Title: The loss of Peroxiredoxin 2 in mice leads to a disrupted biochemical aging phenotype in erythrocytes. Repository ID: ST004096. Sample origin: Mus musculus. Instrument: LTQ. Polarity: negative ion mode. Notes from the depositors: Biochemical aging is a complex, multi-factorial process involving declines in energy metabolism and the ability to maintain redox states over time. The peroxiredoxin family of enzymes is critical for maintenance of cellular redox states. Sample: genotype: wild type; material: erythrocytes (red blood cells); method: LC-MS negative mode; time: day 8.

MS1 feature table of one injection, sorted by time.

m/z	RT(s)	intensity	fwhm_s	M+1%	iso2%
196.2	344	3.5e3	10	-	-
385.3	344	3.3e3	10	-	-
260.0	344	3.3e3	2	-	-
546.6	344	3.0e3	3	-	-
203.2	344	2.4e3	6	-	-
801.4	344	2.3e3	6	-	-
417.4	344	1.2e4	7	-	-
723.2	344	8.5e3	7	-	-
471.4	344	7.2e3	2	-	-
152.2	344	6.7e3	50	-	-
611.1	344	5.0e3	3	-	-
674.7	344	4.8e3	5	-	-
639.1	344	4.7e3	3	-	-
526.1	344	4.6e3	2	-	-
702.3	344	4.1e3	4	-	-
465.9	344	3.4e3	4	-	-
457.4	344	2.9e3	6	-	-
555.4	344	2.9e3	4	-	-
415.9	344	2.5e3	6	-	-
627.3	345	1.3e4	7	61	-
604.1	345	9.8e3	2	33	-
804.7	345	9.3e3	4	-	-
480.4	345	6.1e3	2	-	-
682.6	345	4.8e3	4	-	-
368.3	345	4.0e3	4	-	-
362.6	345	3.3e3	5	-	-
705.0	345	3.1e3	3	-	-
673.4	345	2.7e3	4	-	-
652.6	345	9.5e3	1	-	-
357.2	345	7.1e3	4	-	-
383.4	345	7.1e3	9	-	-
689.4	345	6.2e3	6	-	-
249.3	345	5.4e3	7	-	-
788.5	345	4.8e3	3	-	-
382.6	345	4.7e3	4	-	-
370.4	345	4.3e3	3	-	-
693.3	345	3.4e3	2	-	-
579.4	345	3.2e3	5	-	-
308.4	345	3.2e3	6	-	-
511.9	346	8.0e3	3	-	-
375.3	346	7.0e3	11	-	-
436.4	346	6.9e3	4	-	-
720.8	346	6.9e3	4	-	-
856.3	346	6.1e3	8	-	-
661.7	346	4.5e3	6	-	-
401.5	346	4.2e3	4	-	-
323.3	346	3.5e3	12	-	-
685.2	346	3.2e3	3	-	-
701.6	346	3.2e3	6	-	-
142.2	346	2.8e3	9	-	-
736.2	346	2.7e3	3	-	-
484.9	346	2.1e3	5	-	-
774.5	346	6.5e3	5	-	-
869.0	346	5.6e3	4	-	-
209.1	346	5.5e3	8	-	-
707.4	346	5.4e3	6	-	-
439.4	346	4.9e3	5	-	-
237.2	346	4.2e3	11	-	-
412.7	346	3.7e3	7	-	-
597.4	346	3.6e3	6	-	-
440.5	346	3.4e3	6	-	-
611.6	346	3.2e3	4	-	-
625.6	346	3.1e3	11	-	-
504.4	346	2.6e3	4	-	-
509.1	346	2.3e3	3	-	-
882.7	346	6.9e3	6	-	-
235.3	346	5.7e3	6	-	-
511.1	346	5.1e3	5	-	-
294.3	346	4.4e3	12	-	-
811.2	346	3.7e3	9	-	-
676.6	346	3.3e3	3	-	-
395.4	346	2.9e3	3	-	-
416.8	347	9.1e3	3	-	-
358.4	347	5.6e3	7	-	-
562.5	347	5.5e3	7	-	-
376.3	347	4.6e3	8	-	-
542.3	347	4.3e3	5	-	-
462.5	347	4.1e3	6	-	-
733.6	347	3.8e3	17	-	-
498.7	347	2.9e3	2	-	-
126.2	347	2.7e3	4	-	-
749.2	347	1.2e4	11	-	-
236.3	347	1.1e4	6	-	-
467.4	347	7.1e3	3	-	-
391.9	347	7.0e3	10	-	-
443.3	347	6.3e3	6	-	-
751.5	347	6.1e3	12	-	-
692.4	347	5.3e3	5	-	-
902.7	347	4.9e3	7	-	-
520.5	347	4.7e3	13	-	-
397.3	347	4.1e3	6	-	-
828.3	347	3.4e3	6	-	-
606.0	347	2.8e3	3	-	-
804.8	348	1.1e4	5	-	-
775.5	348	9.6e3	5	-	-
796.3	348	9.1e3	8	-	-
803.8	348	7.9e3	6	-	-
300.3	348	7.3e3	6	-	-
722.5	348	6.0e3	10	-	-
617.7	348	5.4e3	3	-	-
